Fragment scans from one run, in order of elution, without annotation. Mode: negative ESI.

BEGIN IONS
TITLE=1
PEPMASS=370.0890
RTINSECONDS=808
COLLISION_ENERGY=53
229.7300 89
210.4067 81
161.1658 73
147.9720 75
93.8328 88
91.9937 100
87.5513 75
86.5697 69
65.8513 67
53.7157 59
END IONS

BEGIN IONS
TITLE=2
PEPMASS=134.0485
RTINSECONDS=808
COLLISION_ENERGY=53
134.0487 100
116.0088 36
91.9900 65
71.8932 23
END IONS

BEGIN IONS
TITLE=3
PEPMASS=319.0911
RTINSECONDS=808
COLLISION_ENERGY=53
222.1238 13
188.1654 13
91.9938 18
91.9886 22
61.9885 100
END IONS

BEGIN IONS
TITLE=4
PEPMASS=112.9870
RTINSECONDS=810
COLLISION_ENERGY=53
112.9872 4
96.0161 3
91.9937 8
91.9879 6
77.0640 3
76.0499 3
68.9959 100
END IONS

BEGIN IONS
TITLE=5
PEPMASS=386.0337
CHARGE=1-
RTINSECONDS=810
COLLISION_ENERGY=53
386.0332 100
344.9961 47
251.0219 45
203.9878 40
149.0909 43
126.8591 47
55.0191 33
END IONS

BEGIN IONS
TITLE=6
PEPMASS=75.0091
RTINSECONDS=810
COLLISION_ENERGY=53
75.0091 100
58.0272 14
END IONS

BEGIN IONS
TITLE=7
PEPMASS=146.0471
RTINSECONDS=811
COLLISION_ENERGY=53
135.6044 94
113.3885 93
104.5318 100
58.4962 100
END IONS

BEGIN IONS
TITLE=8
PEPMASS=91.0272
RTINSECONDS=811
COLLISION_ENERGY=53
67.8915 98
66.5958 100
END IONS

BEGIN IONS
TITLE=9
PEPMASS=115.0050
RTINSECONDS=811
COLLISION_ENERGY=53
104.4051 100
62.6812 91
62.4166 95
58.9766 91
END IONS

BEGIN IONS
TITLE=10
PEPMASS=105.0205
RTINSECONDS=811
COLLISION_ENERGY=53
100.0403 22
95.3784 23
78.7715 22
59.0138 100
53.4849 23
END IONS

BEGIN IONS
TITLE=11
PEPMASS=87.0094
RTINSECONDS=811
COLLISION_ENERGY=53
72.9865 100
66.6819 78
66.6429 93
53.3893 81
50.1869 77
END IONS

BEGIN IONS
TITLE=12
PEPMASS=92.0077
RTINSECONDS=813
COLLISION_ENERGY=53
88.0110 87
76.9993 96
74.9954 100
69.0826 91
69.0045 97
64.9559 76
53.0522 72
51.0788 78
END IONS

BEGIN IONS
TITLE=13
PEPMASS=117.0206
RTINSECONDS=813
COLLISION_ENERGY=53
117.0209 19
73.0296 100
55.7448 13
END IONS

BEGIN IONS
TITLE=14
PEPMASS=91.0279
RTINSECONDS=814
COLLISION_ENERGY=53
81.9125 78
71.5326 84
71.0771 100
65.1439 74
61.8645 68
53.1006 79
END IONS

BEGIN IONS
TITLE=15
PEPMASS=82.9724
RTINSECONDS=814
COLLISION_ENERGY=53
75.5200 100
64.2695 99
54.0172 94
END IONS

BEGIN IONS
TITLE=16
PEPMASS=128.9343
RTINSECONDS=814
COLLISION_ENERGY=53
125.0859 38
96.1804 32
91.9913 66
86.4549 32
84.9437 100
77.5627 31
77.3765 33
68.4881 38
64.3419 34
52.6440 29
END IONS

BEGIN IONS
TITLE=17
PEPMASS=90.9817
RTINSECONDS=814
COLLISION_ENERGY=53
87.8216 89
86.6771 100
73.0136 86
65.6463 86
END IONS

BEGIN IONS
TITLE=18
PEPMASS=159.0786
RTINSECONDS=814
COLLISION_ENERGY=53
91.9908 100
69.7693 77
59.0590 98
END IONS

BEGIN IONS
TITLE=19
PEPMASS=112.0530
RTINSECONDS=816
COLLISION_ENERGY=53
112.0531 100
68.2518 2
68.2476 2
62.9201 2
60.7691 2
END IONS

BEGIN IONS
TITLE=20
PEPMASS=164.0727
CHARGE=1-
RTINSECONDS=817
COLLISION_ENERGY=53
147.0258 55
144.0457 54
91.9940 78
91.9893 100
91.0859 53
84.0677 45
81.9875 50
END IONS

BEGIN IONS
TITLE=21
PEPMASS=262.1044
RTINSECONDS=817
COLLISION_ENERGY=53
183.7656 100
167.6930 100
153.1712 99
56.1173 79
END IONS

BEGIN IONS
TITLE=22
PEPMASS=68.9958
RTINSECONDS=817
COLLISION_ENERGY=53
56.2720 100
END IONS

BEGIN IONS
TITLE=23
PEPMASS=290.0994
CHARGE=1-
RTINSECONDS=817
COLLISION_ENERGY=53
222.5246 46
99.2654 47
91.9900 100
87.5606 44
69.8579 42
53.6303 39
52.7590 39
END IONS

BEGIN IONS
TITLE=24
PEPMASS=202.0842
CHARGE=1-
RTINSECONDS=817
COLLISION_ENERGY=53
185.3491 65
181.5741 55
124.8905 66
117.5265 60
82.6027 52
73.0410 100
71.7839 49
69.9223 53
61.7110 49
60.7759 64
END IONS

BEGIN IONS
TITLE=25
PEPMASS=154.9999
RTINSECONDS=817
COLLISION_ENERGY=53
125.2180 88
112.3599 66
105.3431 70
84.1268 84
78.8484 72
64.5497 69
55.0189 100
54.3367 73
END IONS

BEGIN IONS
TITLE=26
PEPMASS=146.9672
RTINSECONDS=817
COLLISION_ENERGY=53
61.9885 100
58.2542 10
54.2282 12
END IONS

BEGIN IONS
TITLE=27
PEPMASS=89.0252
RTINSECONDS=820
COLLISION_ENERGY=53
89.0251 100
87.0095 2
71.0140 3
52.2864 2
END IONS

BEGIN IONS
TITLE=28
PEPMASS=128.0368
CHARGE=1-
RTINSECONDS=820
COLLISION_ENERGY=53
128.0368 100
92.0624 5
66.7492 4
57.8209 4
51.0588 4
END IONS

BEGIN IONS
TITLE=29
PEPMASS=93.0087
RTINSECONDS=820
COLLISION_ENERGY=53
93.0100 100
84.2718 97
82.8380 96
73.0054 97
61.8500 86
END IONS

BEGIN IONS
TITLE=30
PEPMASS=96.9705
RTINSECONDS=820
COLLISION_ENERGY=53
96.9706 7
91.9921 3
79.9579 6
78.9594 100
END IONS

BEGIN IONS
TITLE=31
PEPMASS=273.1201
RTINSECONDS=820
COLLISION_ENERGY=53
273.1187 42
142.8139 29
91.9926 27
89.0254 28
75.0438 25
73.0411 78
68.9959 100
57.9052 27
END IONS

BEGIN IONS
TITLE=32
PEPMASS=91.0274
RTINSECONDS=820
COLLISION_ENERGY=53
57.8360 99
56.7999 90
53.7490 100
51.7194 92
END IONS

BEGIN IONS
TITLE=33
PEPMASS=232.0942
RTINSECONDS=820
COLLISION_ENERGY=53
212.1812 12
191.4899 11
133.6709 12
126.4790 13
99.9268 100
91.9891 22
89.1657 11
80.3863 11
60.5504 10
58.6523 9
END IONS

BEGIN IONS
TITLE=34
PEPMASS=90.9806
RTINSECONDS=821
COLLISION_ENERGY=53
83.7990 100
82.5261 99
END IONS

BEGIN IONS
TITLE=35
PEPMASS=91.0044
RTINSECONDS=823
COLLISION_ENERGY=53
75.8334 100
68.4478 78
66.4538 82
END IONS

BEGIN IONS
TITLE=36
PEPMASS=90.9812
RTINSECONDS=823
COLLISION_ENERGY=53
84.8983 82
82.1531 83
78.8732 73
67.6027 76
67.0708 100
59.4375 69
58.6243 66
56.7988 81
END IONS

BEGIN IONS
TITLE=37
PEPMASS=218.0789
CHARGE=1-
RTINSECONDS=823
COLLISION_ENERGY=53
202.8655 59
202.1599 63
113.0376 100
78.9411 67
END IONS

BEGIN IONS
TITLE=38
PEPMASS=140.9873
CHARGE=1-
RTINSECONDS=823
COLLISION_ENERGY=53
115.6596 78
108.2337 84
91.9911 99
73.6801 81
68.8339 84
66.8173 100
59.9363 75
59.3225 70
56.7435 67
51.3170 62
END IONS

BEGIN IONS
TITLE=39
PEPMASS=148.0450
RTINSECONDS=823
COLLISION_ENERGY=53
135.4547 95
93.0531 100
79.3759 100
73.9003 78
64.3742 84
57.8907 73
56.1692 72
END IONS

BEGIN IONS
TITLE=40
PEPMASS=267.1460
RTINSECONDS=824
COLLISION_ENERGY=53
177.0236 90
143.8574 100
93.0470 98
91.9901 90
71.0106 78
69.0547 88
END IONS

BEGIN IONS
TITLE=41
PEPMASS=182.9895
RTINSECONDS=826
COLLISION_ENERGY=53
112.9871 24
68.9959 100
END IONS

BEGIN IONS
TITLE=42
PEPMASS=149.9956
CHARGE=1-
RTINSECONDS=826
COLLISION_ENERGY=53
119.1171 48
109.9438 57
96.1009 48
91.9934 100
91.9884 74
60.0574 45
53.9257 46
END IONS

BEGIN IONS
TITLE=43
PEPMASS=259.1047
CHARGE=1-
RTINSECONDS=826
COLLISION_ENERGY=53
113.0377 100
73.3198 70
65.9867 81
55.7503 63
54.5920 72
51.6939 68
50.7059 73
END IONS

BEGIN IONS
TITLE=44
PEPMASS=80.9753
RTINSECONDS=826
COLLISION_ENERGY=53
78.6083 95
76.0195 100
68.5069 83
61.5542 82
53.1532 75
50.2440 70
END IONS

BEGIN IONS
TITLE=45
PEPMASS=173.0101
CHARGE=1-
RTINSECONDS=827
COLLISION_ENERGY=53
142.0622 100
88.6909 97
88.6263 98
75.7853 85
71.0141 81
65.2338 83
57.7685 74
54.0655 88
END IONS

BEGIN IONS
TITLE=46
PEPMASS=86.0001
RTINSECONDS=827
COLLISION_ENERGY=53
86.0001 100
65.8581 28
64.3834 30
END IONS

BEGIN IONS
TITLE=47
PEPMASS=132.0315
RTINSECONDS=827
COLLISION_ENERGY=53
111.0179 54
91.9923 80
88.0408 100
81.1113 52
77.9910 54
END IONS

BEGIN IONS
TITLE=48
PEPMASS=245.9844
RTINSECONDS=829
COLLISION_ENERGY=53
225.2436 4
220.3815 4
163.3677 4
161.5821 3
84.3143 4
81.3601 4
61.9883 100
56.6731 3
END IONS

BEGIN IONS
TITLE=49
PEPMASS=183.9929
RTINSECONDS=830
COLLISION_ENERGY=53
113.9903 16
69.9994 40
68.9959 100
63.8862 12
53.9127 10
END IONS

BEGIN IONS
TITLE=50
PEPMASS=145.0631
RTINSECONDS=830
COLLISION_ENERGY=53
91.9922 100
85.0626 75
84.1997 80
62.1179 76
END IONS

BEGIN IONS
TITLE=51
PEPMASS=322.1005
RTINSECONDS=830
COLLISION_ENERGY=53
126.4874 28
85.0904 22
78.9594 100
65.6642 20
61.9883 24
52.3175 19
END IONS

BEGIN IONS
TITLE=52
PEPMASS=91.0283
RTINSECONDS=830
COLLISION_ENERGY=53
86.6872 87
69.2516 100
END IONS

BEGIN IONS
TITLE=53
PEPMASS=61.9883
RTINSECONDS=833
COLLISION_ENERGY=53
61.9884 100
END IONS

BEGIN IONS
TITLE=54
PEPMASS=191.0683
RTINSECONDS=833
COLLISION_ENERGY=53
191.0687 92
161.0582 85
131.0476 81
112.1430 29
110.0104 30
102.9504 37
91.9911 55
87.9261 80
74.0251 100
58.9590 40
END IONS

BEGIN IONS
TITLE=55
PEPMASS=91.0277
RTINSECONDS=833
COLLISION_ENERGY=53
87.6829 100
86.1744 83
75.8416 77
75.7632 81
73.6576 89
END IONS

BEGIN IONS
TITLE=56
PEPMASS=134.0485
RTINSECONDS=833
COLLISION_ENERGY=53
134.0487 100
128.0776 38
116.0092 44
107.0375 47
72.0177 30
END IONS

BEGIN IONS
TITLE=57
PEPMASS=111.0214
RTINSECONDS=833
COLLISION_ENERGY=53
111.0212 58
92.0904 30
78.9595 100
76.0237 30
END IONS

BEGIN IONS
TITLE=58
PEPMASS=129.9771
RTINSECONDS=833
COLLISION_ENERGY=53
91.9910 18
88.0412 18
72.0750 14
61.9883 100
END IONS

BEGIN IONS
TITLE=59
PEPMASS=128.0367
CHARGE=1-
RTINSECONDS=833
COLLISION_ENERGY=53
107.1272 21
88.0411 31
68.0695 17
61.9883 100
END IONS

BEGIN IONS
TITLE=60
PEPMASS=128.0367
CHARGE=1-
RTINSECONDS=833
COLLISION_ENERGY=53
120.7604 29
119.5463 27
100.0933 30
84.9437 100
74.2543 29
51.4200 22
END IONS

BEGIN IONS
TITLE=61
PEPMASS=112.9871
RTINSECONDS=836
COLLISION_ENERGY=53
112.9870 4
91.9933 2
68.9959 100
END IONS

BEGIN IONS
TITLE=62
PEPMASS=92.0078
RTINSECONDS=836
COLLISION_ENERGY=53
62.6479 100
END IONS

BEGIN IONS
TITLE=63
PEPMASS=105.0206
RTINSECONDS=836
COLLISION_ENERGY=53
105.0205 44
85.9380 20
76.9953 21
59.0138 100
55.0609 18
END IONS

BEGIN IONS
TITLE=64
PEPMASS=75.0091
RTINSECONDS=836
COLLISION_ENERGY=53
75.0092 100
69.3647 14
65.7931 15
61.1557 14
END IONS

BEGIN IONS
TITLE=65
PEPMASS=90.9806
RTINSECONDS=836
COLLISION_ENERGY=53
83.4549 100
63.3336 78
57.2736 88
55.7561 86
54.0639 74
END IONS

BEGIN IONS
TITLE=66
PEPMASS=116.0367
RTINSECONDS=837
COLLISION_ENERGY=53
97.3951 75
91.9925 100
87.5730 57
71.3542 53
52.0152 48
51.1907 42
END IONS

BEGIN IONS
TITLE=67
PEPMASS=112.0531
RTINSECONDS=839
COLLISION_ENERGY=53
112.0532 100
107.2124 2
75.1848 2
69.0145 2
END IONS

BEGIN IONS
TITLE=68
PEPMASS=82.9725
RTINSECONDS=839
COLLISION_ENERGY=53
56.8342 100
55.8072 99
53.6488 92
END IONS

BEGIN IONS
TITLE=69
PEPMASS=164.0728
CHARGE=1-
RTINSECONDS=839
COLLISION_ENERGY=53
160.6543 86
157.9848 100
141.5567 94
98.4960 91
51.3163 79
END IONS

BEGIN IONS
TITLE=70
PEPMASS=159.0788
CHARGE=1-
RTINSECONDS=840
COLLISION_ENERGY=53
151.4646 35
109.7745 40
91.9912 100
58.8911 36
END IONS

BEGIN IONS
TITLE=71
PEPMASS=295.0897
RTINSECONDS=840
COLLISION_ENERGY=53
218.6162 28
148.5906 29
127.0524 27
91.9897 47
88.5121 27
70.4471 24
61.9886 100
END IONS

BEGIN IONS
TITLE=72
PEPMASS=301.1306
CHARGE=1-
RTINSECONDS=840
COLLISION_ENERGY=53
208.3648 100
91.9890 92
78.9591 96
66.9373 76
50.7808 69
50.2474 72
END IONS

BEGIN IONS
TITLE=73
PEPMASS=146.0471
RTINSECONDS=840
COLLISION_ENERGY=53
107.6638 100
102.0570 93
92.7760 86
84.2854 84
77.4169 83
67.3437 79
59.9815 71
END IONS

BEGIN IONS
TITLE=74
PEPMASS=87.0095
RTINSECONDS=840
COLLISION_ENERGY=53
87.0094 100
76.9256 67
75.0451 65
51.0542 64
END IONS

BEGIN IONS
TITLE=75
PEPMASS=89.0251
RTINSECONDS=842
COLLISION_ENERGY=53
89.0251 100
79.9735 2
74.7507 2
72.3616 2
71.0141 2
70.5599 2
59.2539 3
52.5455 2
END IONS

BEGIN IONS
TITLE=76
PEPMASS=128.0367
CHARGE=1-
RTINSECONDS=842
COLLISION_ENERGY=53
128.0368 100
123.0293 5
101.4012 6
79.7576 5
66.0977 6
62.6854 5
56.7739 5
55.6356 5
51.3897 4
END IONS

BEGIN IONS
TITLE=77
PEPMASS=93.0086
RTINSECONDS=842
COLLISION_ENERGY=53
79.8754 96
64.0068 100
63.0501 87
61.9520 92
END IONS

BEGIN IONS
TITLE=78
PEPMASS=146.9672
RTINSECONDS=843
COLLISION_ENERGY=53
87.9679 2
83.0004 2
69.9807 2
65.9838 2
61.9883 100
END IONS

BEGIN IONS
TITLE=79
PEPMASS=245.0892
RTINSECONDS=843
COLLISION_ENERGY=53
209.0295 71
91.9909 100
62.9660 63
58.0297 62
END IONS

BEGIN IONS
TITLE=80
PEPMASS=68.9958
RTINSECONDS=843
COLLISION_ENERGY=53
55.2827 100
END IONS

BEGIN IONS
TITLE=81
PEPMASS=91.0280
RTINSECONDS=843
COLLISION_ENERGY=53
88.9041 88
86.1795 89
85.9900 88
79.6975 89
77.9645 82
60.4334 100
57.6039 99
54.5695 81
END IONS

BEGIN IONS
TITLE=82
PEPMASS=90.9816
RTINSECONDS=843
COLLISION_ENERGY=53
66.1189 100
58.8664 94
END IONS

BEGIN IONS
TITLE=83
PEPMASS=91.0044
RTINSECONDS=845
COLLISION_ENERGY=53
89.1096 100
88.9368 89
74.9781 88
70.0087 90
END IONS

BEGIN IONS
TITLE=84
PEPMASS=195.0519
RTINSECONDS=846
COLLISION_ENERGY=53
195.0539 87
75.0090 96
72.9936 48
59.0140 100
END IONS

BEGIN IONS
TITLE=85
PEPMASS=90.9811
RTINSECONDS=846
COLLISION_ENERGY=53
88.1511 100
50.6055 94
END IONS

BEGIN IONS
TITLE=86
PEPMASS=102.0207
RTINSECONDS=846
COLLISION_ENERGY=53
91.9941 100
62.6916 85
62.2337 83
56.4011 82
END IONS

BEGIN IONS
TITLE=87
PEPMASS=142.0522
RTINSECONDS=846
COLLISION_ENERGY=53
128.8089 100
126.0976 83
120.3062 81
91.9916 86
70.4821 75
END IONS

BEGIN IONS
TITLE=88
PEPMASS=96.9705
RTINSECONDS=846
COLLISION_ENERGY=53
96.9710 7
79.9578 17
78.9595 100
71.0750 2
59.0572 2
58.9213 2
END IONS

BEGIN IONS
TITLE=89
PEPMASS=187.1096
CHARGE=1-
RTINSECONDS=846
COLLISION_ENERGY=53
163.1239 78
80.6860 100
78.6459 72
75.0581 72
61.0161 77
END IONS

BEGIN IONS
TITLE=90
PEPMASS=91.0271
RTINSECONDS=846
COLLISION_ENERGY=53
87.0938 100
54.8257 99
END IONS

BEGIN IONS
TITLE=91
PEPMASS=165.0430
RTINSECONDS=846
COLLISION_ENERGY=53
96.9708 39
91.9916 29
78.9597 100
62.9709 21
END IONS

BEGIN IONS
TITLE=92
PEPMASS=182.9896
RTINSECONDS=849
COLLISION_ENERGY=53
112.9872 25
68.9959 100
END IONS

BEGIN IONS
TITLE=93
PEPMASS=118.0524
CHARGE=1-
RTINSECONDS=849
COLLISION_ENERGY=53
118.0526 47
91.9924 20
74.0249 100
72.0094 55
END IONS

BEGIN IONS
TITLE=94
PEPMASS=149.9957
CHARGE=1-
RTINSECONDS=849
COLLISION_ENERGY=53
91.9904 100
66.1557 40
65.0907 46
59.5663 37
END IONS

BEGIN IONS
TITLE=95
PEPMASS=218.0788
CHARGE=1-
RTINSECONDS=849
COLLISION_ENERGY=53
130.9621 34
96.0099 36
91.9899 85
87.0572 43
77.9165 36
73.0411 100
61.9884 38
END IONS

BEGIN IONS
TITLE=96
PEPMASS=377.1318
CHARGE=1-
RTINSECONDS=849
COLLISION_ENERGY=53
226.7474 59
178.9252 48
130.0635 63
92.0500 41
91.9934 100
91.9881 62
73.0410 64
63.0754 47
52.9735 35
END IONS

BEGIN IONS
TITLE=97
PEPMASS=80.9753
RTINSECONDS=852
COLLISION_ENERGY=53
71.1373 100
66.4460 85
57.9991 80
55.7393 74
50.4694 84
END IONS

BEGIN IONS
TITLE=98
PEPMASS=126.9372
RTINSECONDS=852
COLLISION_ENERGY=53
111.1451 16
82.9468 100
77.1092 18
76.9647 16
64.0435 18
END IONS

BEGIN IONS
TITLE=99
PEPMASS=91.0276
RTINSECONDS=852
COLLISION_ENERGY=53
75.8492 76
73.5173 98
73.1746 90
67.0709 100
64.6180 85
52.5327 91
51.3841 80
51.1929 94
END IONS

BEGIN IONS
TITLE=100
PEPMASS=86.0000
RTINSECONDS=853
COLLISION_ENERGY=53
86.0005 100
74.3641 31
68.0520 32
67.1009 35
END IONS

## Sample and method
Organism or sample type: Mus musculus
Mass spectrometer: Thermo Q Exactive Orbitrap
This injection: dose: 3 µg per mouse; treatment: intracerebroventricular leptin; material: duodenum intestinal content; time: 4 h after injection; sample source: Intestinal content; chromatography: HILIC; Merck SeQuant ZIC-HILIC (150 x 2.1 mm, 5 µm)
Data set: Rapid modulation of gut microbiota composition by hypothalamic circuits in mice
